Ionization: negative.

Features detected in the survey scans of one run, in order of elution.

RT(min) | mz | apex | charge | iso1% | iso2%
15.83 | 403.168 | 1.1e1 | - | - | -
15.83 | 340.171 | 7.1e0 | - | - | -
15.84 | 218.826 | 3.4e1 | - | - | -
15.84 | 263.164 | 2.6e1 | - | - | -
15.84 | 683.462 | 2.5e1 | - | - | -
15.84 | 310.737 | 1.4e1 | - | - | -
15.85 | 406.272 | 3.2e1 | - | - | -
15.85 | 197.806 | 2.1e1 | - | - | -
15.85 | 486.271 | 1.0e1 | - | - | -
15.86 | 613.390 | 2.7e1 | - | - | -
15.86 | 356.160 | 2.4e1 | - | - | -
15.86 | 210.818 | 1.8e1 | - | - | -
15.86 | 339.201 | 1.7e1 | - | - | -
15.86 | 120.899 | 8.1e0 | - | - | -
15.86 | 701.511 | 1.4e1 | - | - | -
15.87 | 325.182 | 3.9e1 | - | - | -
15.87 | 713.180 | 2.3e1 | - | - | -
15.89 | 201.853 | 3.5e1 | - | - | -
15.89 | 308.753 | 1.8e1 | - | - | -
15.90 | 236.812 | 1.1e1 | - | - | -
15.90 | 126.929 | 1.0e1 | - | - | -
15.90 | 446.151 | 9.1e0 | - | - | -
15.91 | 184.860 | 2.5e1 | - | - | -
15.91 | 195.812 | 1.4e1 | - | - | -
15.91 | 481.318 | 1.9e1 | - | - | -
15.91 | 684.484 | 1.7e1 | - | - | -
15.93 | 201.858 | 2.8e1 | - | - | -
15.93 | 709.485 | 1.8e1 | - | - | -
15.93 | 214.862 | 1.1e1 | - | - | -
15.94 | 707.462 | 1.5e1 | - | - | -
15.96 | 293.177 | 3.6e1 | - | - | -
15.96 | 198.863 | 2.0e1 | - | - | -
15.96 | 220.833 | 8.1e0 | - | - | -
15.99 | 499.355 | 2.6e1 | - | - | -
15.99 | 407.263 | 1.6e1 | - | - | -
15.99 | 174.860 | 1.6e1 | - | - | -
15.99 | 310.734 | 1.2e1 | - | - | -
16.00 | 162.834 | 1.5e1 | - | - | -
16.00 | 283.780 | 1.3e1 | - | - | -
16.00 | 102.951 | 1.0e1 | - | - | -
16.01 | 103.921 | 6.1e0 | - | - | -
16.02 | 118.928 | 1.9e1 | - | - | -
16.02 | 114.932 | 2.4e1 | - | - | -
16.02 | 355.157 | 1.2e1 | - | - | -
16.04 | 425.359 | 1.7e1 | - | - | -
16.04 | 272.789 | 1.5e1 | - | - | -
16.04 | 627.408 | 1.1e1 | - | - | -
16.06 | 118.921 | 2.1e1 | - | - | -
16.06 | 202.861 | 9.1e0 | - | - | -
16.07 | 409.276 | 1.7e1 | - | - | -
16.07 | 102.931 | 1.7e1 | - | - | -
16.07 | 465.334 | 1.3e1 | - | - | -
16.09 | 325.180 | 3.5e1 | - | - | -
16.09 | 236.819 | 1.3e1 | - | - | -
16.09 | 146.937 | 1.3e1 | - | - | -
16.10 | 199.804 | 1.2e1 | - | - | -
16.10 | 123.901 | 9.1e0 | - | - | -
16.11 | 451.303 | 1.3e1 | - | - | -
16.11 | 217.850 | 1.0e1 | - | - | -
16.12 | 925.214 | 2.2e1 | - | - | -
16.12 | 118.904 | 1.2e1 | - | - | -
16.13 | 451.337 | 1.5e1 | - | - | -
16.13 | 714.161 | 2.1e1 | - | - | -
16.13 | 656.518 | 2.0e1 | - | - | -
16.13 | 901.659 | 1.3e1 | - | - | -
16.13 | 183.856 | 1.2e1 | - | - | -
16.13 | 174.859 | 9.2e0 | - | - | -
16.14 | 263.161 | 2.9e1 | - | - | -
16.14 | 713.170 | 2.9e1 | - | - | -
16.15 | 144.924 | 2.3e1 | - | - | -
16.15 | 316.786 | 8.1e0 | - | - | -
16.16 | 201.853 | 4.0e1 | - | - | -
16.16 | 135.895 | 1.7e1 | - | - | -
16.17 | 293.176 | 3.6e1 | - | - | -
16.17 | 114.933 | 2.0e1 | - | - | -
16.17 | 521.325 | 7.0e0 | - | - | -
16.17 | 443.660 | 5.1e0 | - | - | -
16.18 | 162.836 | 2.1e1 | - | - | -
16.18 | 132.873 | 1.3e1 | - | - | -
16.18 | 395.271 | 1.0e1 | - | - | -
16.19 | 197.808 | 3.0e1 | - | - | -
16.19 | 118.894 | 1.1e1 | - | - | -
16.19 | 150.887 | 8.1e0 | - | - | -
16.20 | 481.323 | 4.1e1 | - | - | -
16.20 | 482.334 | 1.5e1 | - | - | -
16.21 | 485.272 | 2.7e1 | - | - | -
16.21 | 102.937 | 1.8e1 | - | - | -
16.21 | 265.841 | 5.1e0 | - | - | -
16.22 | 509.323 | 1.6e1 | - | - | -
16.22 | 103.917 | 6.1e0 | - | - | -
16.23 | 306.756 | 9.1e0 | - | - | -
16.23 | 137.888 | 9.1e0 | - | - | -
16.23 | 311.167 | 6.1e0 | - | - | -
16.24 | 144.920 | 2.7e1 | - | - | -
16.24 | 145.932 | 1.2e1 | - | - | -
16.25 | 160.842 | 2.9e1 | - | - | -
16.25 | 114.936 | 1.9e1 | - | - | -
16.25 | 210.820 | 1.1e1 | - | - | -
16.25 | 132.863 | 7.1e0 | - | - | -
16.25 | 408.248 | 4.1e0 | - | - | -
16.26 | 234.816 | 3.4e1 | - | - | -
16.26 | 707.462 | 1.2e1 | - | - | -
16.27 | 339.197 | 1.3e1 | - | - | -
16.27 | 118.928 | 1.2e1 | - | - | -
16.27 | 656.471 | 9.1e0 | - | - | -
16.27 | 126.935 | 8.3e0 | - | - | -
16.29 | 627.416 | 1.4e1 | - | - | -
16.29 | 182.985 | 9.1e0 | - | - | -
16.29 | 235.816 | 7.1e0 | - | - | -
16.30 | 325.183 | 3.6e1 | - | - | -
16.30 | 789.207 | 1.4e1 | - | - | -
16.30 | 192.832 | 5.1e0 | - | - | -
16.30 | 485.283 | 2.5e1 | - | - | -
16.31 | 293.180 | 3.6e1 | - | - | -
16.32 | 901.652 | 1.9e1 | - | - | -
16.32 | 114.930 | 1.3e1 | - | - | -
16.32 | 222.832 | 1.3e1 | - | - | -
16.32 | 102.929 | 1.3e1 | - | - | -
16.32 | 903.685 | 9.1e0 | - | - | -
16.32 | 425.098 | 7.0e0 | - | - | -
16.32 | 845.618 | 6.9e0 | - | - | -
16.33 | 195.808 | 3.0e1 | - | - | -
16.35 | 234.819 | 4.1e1 | - | - | -
16.35 | 184.867 | 2.6e1 | - | - | -
16.35 | 451.327 | 1.8e1 | - | - | -
16.35 | 407.254 | 1.9e1 | - | - | -
16.35 | 164.836 | 1.1e1 | - | - | -
16.35 | 742.418 | 9.1e0 | - | - | -
16.35 | 723.564 | 8.1e0 | - | - | -
16.35 | 294.178 | 7.1e0 | - | - | -
16.35 | 656.423 | 6.1e0 | - | - | -
16.36 | 902.671 | 1.5e1 | - | - | -
16.36 | 707.460 | 9.1e0 | - | - | -
16.37 | 409.271 | 1.1e1 | - | - | -
16.37 | 174.867 | 8.1e0 | - | - | -
16.37 | 452.311 | 8.1e0 | - | - | -
16.38 | 201.856 | 3.2e1 | - | - | -
16.38 | 667.498 | 2.8e1 | - | - | -
16.38 | 699.468 | 1.6e1 | - | - | -
16.38 | 118.900 | 1.2e1 | - | - | -
16.39 | 517.135 | 7.1e0 | - | - | -
16.39 | 311.164 | 5.1e0 | - | - | -
16.40 | 197.806 | 4.1e1 | - | - | -
16.40 | 667.511 | 2.5e1 | - | - | -
16.40 | 132.874 | 1.0e1 | - | - | -
16.40 | 486.272 | 9.1e0 | - | - | -
16.40 | 437.298 | 9.1e0 | - | - | -
16.41 | 114.936 | 1.8e1 | - | - | -
16.41 | 218.821 | 2.5e1 | - | - | -
16.41 | 184.863 | 2.3e1 | - | - | -
16.41 | 887.673 | 1.4e1 | - | - | -
16.41 | 153.873 | 9.5e0 | - | - | -
16.41 | 494.104 | 9.1e0 | - | - | -
16.42 | 425.348 | 1.9e1 | - | - | -
16.42 | 102.951 | 1.1e1 | - | - | -
16.43 | 902.653 | 1.8e1 | - | - | -
16.43 | 763.586 | 8.1e0 | - | - | -
16.45 | 236.815 | 1.7e1 | - | - | -
16.45 | 164.831 | 8.2e0 | - | - | -
16.46 | 144.920 | 2.8e1 | - | - | -
16.46 | 162.836 | 2.6e1 | - | - | -
16.46 | 202.859 | 1.5e1 | - | - | -
16.46 | 219.841 | 1.5e1 | - | - | -
16.47 | 125.929 | 2.1e1 | - | - | -
16.47 | 145.926 | 1.7e1 | - | - | -
16.47 | 614.449 | 1.5e1 | - | - | -
16.47 | 499.362 | 9.1e0 | - | - | -
16.47 | 599.370 | 8.4e0 | - | - | -
16.47 | 574.159 | 6.1e0 | - | - | -
16.48 | 199.802 | 2.3e1 | - | - | -
16.48 | 146.933 | 5.1e0 | - | - | -
16.49 | 459.298 | 1.1e1 | - | - | -
16.50 | 406.269 | 4.0e1 | - | - | -
16.50 | 218.826 | 2.8e1 | - | - | -
16.51 | 102.928 | 1.0e1 | - | - | -
16.51 | 425.100 | 9.1e0 | - | - | -
16.52 | 901.667 | 2.9e1 | - | - | -
16.52 | 925.211 | 2.6e1 | - | - | -
16.52 | 195.810 | 3.8e1 | - | - | -
16.52 | 901.652 | 3.4e1 | - | - | -
16.52 | 691.510 | 1.7e1 | - | - | -
16.52 | 711.492 | 1.7e1 | - | - | -
16.52 | 805.625 | 9.1e0 | - | - | -
16.53 | 509.330 | 2.5e1 | - | - | -
16.54 | 669.451 | 3.5e1 | - | - | -
16.54 | 120.994 | 2.4e1 | - | - | -
16.54 | 114.937 | 1.8e1 | - | - | -
16.55 | 162.839 | 2.2e1 | - | - | -
16.55 | 496.301 | 2.1e1 | - | - | -
16.55 | 125.898 | 8.1e0 | - | - | -
16.56 | 197.808 | 4.0e1 | - | - | -
16.56 | 407.263 | 2.1e1 | - | - | -
16.56 | 728.513 | 6.1e0 | - | - | -
16.57 | 779.434 | 3.2e1 | - | - | -
16.57 | 125.925 | 2.1e1 | - | - | -
16.57 | 611.438 | 1.7e1 | - | - | -
16.58 | 216.847 | 1.3e1 | - | - | -
16.59 | 201.854 | 3.3e1 | - | - | -
16.59 | 198.860 | 1.4e1 | - | - | -
16.59 | 421.217 | 7.1e0 | - | - | -
16.60 | 713.466 | 3.5e1 | - | - | -
16.60 | 102.933 | 1.3e1 | - | - | -
16.61 | 653.482 | 1.1e1 | - | - | -
16.61 | 118.895 | 9.1e0 | - | - | -
16.61 | 183.852 | 7.1e0 | - | - | -
16.62 | 486.267 | 9.1e0 | - | - | -
16.62 | 492.091 | 6.1e0 | - | - | -
16.63 | 144.920 | 3.2e1 | - | - | -
16.63 | 102.938 | 1.4e1 | - | - | -
16.63 | 449.307 | 6.1e0 | - | - | -
16.63 | 101.928 | 3.3e1 | - | - | -
16.63 | 714.478 | 2.4e1 | - | - | -
16.63 | 118.928 | 1.1e1 | - | - | -
16.63 | 132.992 | 8.5e0 | - | - | -
16.63 | 120.996 | 6.9e0 | - | - | -
16.64 | 902.643 | 2.2e1 | - | - | -
16.64 | 465.342 | 2.1e1 | - | - | -
16.65 | 135.897 | 2.0e1 | - | - | -
16.65 | 805.623 | 1.8e1 | 1 | 55 | -
16.65 | 763.566 | 8.3e0 | - | - | -
16.66 | 406.264 | 3.2e1 | - | - | -
16.66 | 926.215 | 2.4e1 | - | - | -
16.66 | 641.412 | 2.0e1 | - | - | -
16.66 | 118.900 | 1.3e1 | - | - | -
16.67 | 684.501 | 2.0e1 | - | - | -
16.68 | 699.500 | 1.5e1 | - | - | -
16.68 | 178.840 | 1.5e1 | - | - | -
16.68 | 713.166 | 2.9e1 | - | - | -
16.68 | 184.864 | 2.2e1 | - | - | -
16.68 | 517.136 | 7.1e0 | - | - | -
16.69 | 711.499 | 1.2e1 | - | - | -
16.70 | 325.176 | 2.5e1 | - | - | -
16.70 | 137.895 | 8.4e0 | - | - | -
16.71 | 901.656 | 2.7e1 | - | - | -
16.71 | 160.841 | 1.5e1 | - | - | -
16.71 | 123.904 | 7.1e0 | - | - | -
16.72 | 681.520 | 2.8e1 | - | - | -
16.73 | 510.328 | 1.2e1 | - | - | -
16.74 | 466.344 | 1.1e1 | - | - | -
16.74 | 182.981 | 1.3e1 | - | - | -
16.74 | 150.884 | 6.1e0 | - | - | -
16.74 | 738.512 | 5.1e0 | - | - | -
16.75 | 406.264 | 3.7e1 | - | - | -
16.75 | 132.896 | 1.2e1 | - | - | -
16.76 | 902.662 | 2.2e1 | - | - | -
16.76 | 118.898 | 1.3e1 | - | - | -
16.76 | 765.578 | 1.2e1 | - | - | -
16.76 | 368.973 | 6.1e0 | - | - | -
16.76 | 425.258 | 5.1e0 | - | - | -
16.77 | 481.324 | 2.0e1 | - | - | -
16.78 | 1119.855 | 1.2e1 | - | - | -
16.79 | 915.611 | 3.7e1 | 1 | 80 | -
16.79 | 497.377 | 4.7e0 | - | - | -
16.79 | 121.028 | 4.1e0 | - | - | -
16.79 | 263.166 | 2.4e1 | - | - | -
16.79 | 473.268 | 1.1e1 | - | - | -
16.79 | 425.101 | 9.1e0 | - | - | -
16.80 | 925.214 | 3.3e1 | - | - | -
16.80 | 325.183 | 3.0e1 | - | - | -
16.80 | 184.859 | 2.0e1 | - | - | -
16.80 | 696.519 | 1.0e1 | - | - | -
16.80 | 789.177 | 1.0e1 | - | - | -
16.81 | 653.495 | 1.3e1 | - | - | -
16.81 | 197.859 | 1.0e1 | - | - | -
16.81 | 150.889 | 6.1e0 | - | - | -
16.82 | 1002.241 | 1.0e1 | - | - | -
16.83 | 485.279 | 2.6e1 | - | - | -
16.83 | 135.891 | 1.9e1 | - | - | -
16.83 | 425.284 | 5.7e0 | - | - | -
16.84 | 465.329 | 3.2e1 | - | - | -
16.84 | 118.897 | 1.9e1 | - | - | -
16.84 | 639.483 | 1.8e1 | - | - | -
16.84 | 102.934 | 1.6e1 | - | - | -
16.84 | 915.640 | 1.4e1 | - | - | -
16.84 | 195.811 | 1.3e1 | - | - | -
16.84 | 160.846 | 1.0e1 | - | - | -
16.84 | 125.900 | 7.1e0 | - | - | -
16.85 | 162.839 | 1.4e1 | - | - | -
16.85 | 572.422 | 3.6e1 | - | - | -
16.86 | 926.215 | 2.1e1 | - | - | -
16.86 | 459.317 | 1.3e1 | - | - | -
16.86 | 575.388 | 7.1e0 | - | - | -
16.87 | 293.173 | 2.5e1 | - | - | -
16.87 | 699.477 | 1.1e1 | - | - | -
16.87 | 120.898 | 7.6e0 | - | - | -
16.89 | 220.824 | 1.8e1 | - | - | -
16.89 | 693.516 | 1.6e1 | - | - | -
16.89 | 765.608 | 7.3e0 | - | - | -
16.89 | 792.198 | 4.1e0 | - | - | -
16.90 | 263.163 | 3.1e1 | - | - | -
16.90 | 135.895 | 2.6e1 | - | - | -
16.90 | 639.476 | 2.2e1 | - | - | -
16.90 | 195.808 | 1.2e1 | - | - | -
16.90 | 901.656 | 1.9e1 | - | - | -
16.90 | 645.524 | 1.4e1 | - | - | -
16.90 | 931.685 | 9.1e0 | - | - | -
16.90 | 109.933 | 4.1e0 | - | - | -
16.90 | 711.419 | 4.1e0 | - | - | -
16.91 | 713.493 | 2.7e1 | - | - | -
16.91 | 695.530 | 1.8e1 | - | - | -
16.91 | 806.593 | 1.3e1 | - | - | -
16.91 | 265.144 | 1.2e1 | - | - | -
16.91 | 114.936 | 1.2e1 | - | - | -
16.91 | 160.842 | 1.2e1 | - | - | -
16.91 | 178.848 | 1.1e1 | - | - | -
16.92 | 691.519 | 2.6e1 | - | - | -
16.92 | 125.927 | 1.8e1 | - | - | -
16.92 | 202.861 | 1.0e1 | - | - | -
16.92 | 509.330 | 9.1e0 | - | - | -
16.92 | 684.487 | 8.1e0 | - | - | -
16.93 | 102.931 | 1.6e1 | - | - | -
16.93 | 118.928 | 1.4e1 | - | - | -
16.93 | 441.248 | 1.0e1 | - | - | -
16.93 | 902.683 | 1.0e1 | - | - | -
16.94 | 222.836 | 1.2e1 | - | - | -
16.96 | 714.497 | 1.3e1 | - | - | -
16.96 | 234.814 | 3.0e1 | - | - | -
16.98 | 667.500 | 1.9e1 | - | - | -
16.98 | 407.264 | 1.5e1 | - | - | -
16.98 | 685.364 | 9.9e0 | - | - | -
16.99 | 682.496 | 1.1e1 | - | - | -
16.99 | 805.175 | 7.1e0 | - | - | -
17.00 | 680.399 | 1.2e1 | - | - | -
17.00 | 118.930 | 1.1e1 | - | - | -
17.01 | 220.821 | 2.1e1 | - | - | -
17.01 | 198.859 | 1.2e1 | - | - | -
17.01 | 915.639 | 9.1e0 | - | - | -
17.02 | 541.418 | 2.7e1 | - | - | -
17.02 | 184.860 | 2.4e1 | - | - | -
17.03 | 572.421 | 3.3e1 | - | - | -
17.03 | 233.147 | 7.1e0 | - | - | -
17.03 | 873.641 | 6.8e0 | - | - | -
17.04 | 135.892 | 3.9e1 | - | - | -
17.04 | 925.213 | 3.8e1 | - | - | -
17.04 | 293.177 | 2.3e1 | - | - | -
17.04 | 132.898 | 2.1e1 | - | - | -
17.04 | 182.981 | 1.6e1 | - | - | -
17.04 | 132.867 | 1.5e1 | - | - | -
17.04 | 486.284 | 1.3e1 | - | - | -
17.04 | 349.220 | 1.1e1 | - | - | -
17.04 | 102.929 | 1.0e1 | - | - | -
17.04 | 789.514 | 9.1e0 | - | - | -
17.04 | 168.986 | 9.1e0 | - | - | -
17.04 | 119.947 | 5.3e0 | - | - | -
17.05 | 162.835 | 1.4e1 | - | - | -
17.05 | 185.859 | 1.1e1 | - | - | -
17.05 | 735.155 | 7.7e0 | - | - | -
17.06 | 201.854 | 3.3e1 | - | - | -
17.06 | 160.842 | 2.2e1 | - | - | -
17.06 | 102.935 | 2.1e1 | - | - | -
17.06 | 114.932 | 1.4e1 | - | - | -
17.06 | 425.090 | 8.3e0 | - | - | -
17.06 | 325.176 | 2.9e1 | - | - | -
17.06 | 150.885 | 1.6e1 | - | - | -
17.06 | 183.855 | 7.1e0 | - | - | -
17.08 | 217.847 | 5.1e0 | - | - | -
17.09 | 485.279 | 3.9e1 | - | - | -
17.10 | 699.480 | 3.8e1 | - | - | -
17.10 | 653.473 | 2.4e1 | - | - | -
17.10 | 216.847 | 1.6e1 | - | - | -
17.10 | 627.434 | 1.3e1 | - | - | -
17.11 | 222.842 | 2.6e1 | - | - | -
17.11 | 806.625 | 1.6e1 | - | - | -
17.11 | 145.919 | 1.4e1 | - | - | -
17.11 | 119.900 | 6.8e0 | - | - | -
17.12 | 338.761 | 7.1e0 | - | - | -
17.13 | 684.475 | 1.7e1 | - | - | -
17.13 | 901.671 | 1.5e1 | - | - | -
17.14 | 480.301 | 1.3e1 | - | - | -
17.15 | 325.185 | 2.9e1 | - | - | -
17.15 | 709.545 | 2.1e1 | - | - | -
17.15 | 137.891 | 2.0e1 | - | - | -
17.16 | 714.168 | 1.0e1 | - | - | -
17.17 | 485.273 | 4.1e1 | - | - | -
17.17 | 118.899 | 3.2e1 | - | - | -
17.17 | 102.938 | 1.8e1 | - | - | -
17.17 | 574.180 | 6.1e0 | - | - | -
17.17 | 623.396 | 3.7e0 | - | - | -
17.17 | 236.819 | 2.6e1 | - | - | -
17.17 | 264.158 | 1.1e1 | - | - | -
17.17 | 739.505 | 7.9e0 | - | - | -
17.18 | 102.930 | 1.6e1 | - | - | -
17.18 | 654.496 | 9.6e0 | - | - | -
17.18 | 183.858 | 6.1e0 | - | - | -
17.18 | 781.606 | 4.1e0 | - | - | -
17.19 | 713.173 | 3.0e1 | - | - | -
17.19 | 805.605 | 2.3e1 | - | - | -
17.19 | 114.931 | 1.6e1 | - | - | -
17.19 | 926.198 | 1.5e1 | - | - | -
17.20 | 573.176 | 1.5e1 | - | - | -
17.20 | 668.520 | 1.2e1 | - | - | -
17.20 | 312.838 | 1.0e1 | - | - | -
17.20 | 790.206 | 5.1e0 | - | - | -
17.21 | 671.496 | 2.0e1 | - | - | -
17.22 | 691.522 | 2.5e1 | - | - | -
17.22 | 102.934 | 1.5e1 | - | - | -
17.22 | 1001.247 | 1.2e1 | - | - | -
17.23 | 683.484 | 2.7e1 | - | - | -
17.23 | 901.648 | 1.6e1 | - | - | -
17.23 | 759.596 | 1.0e1 | - | - | -
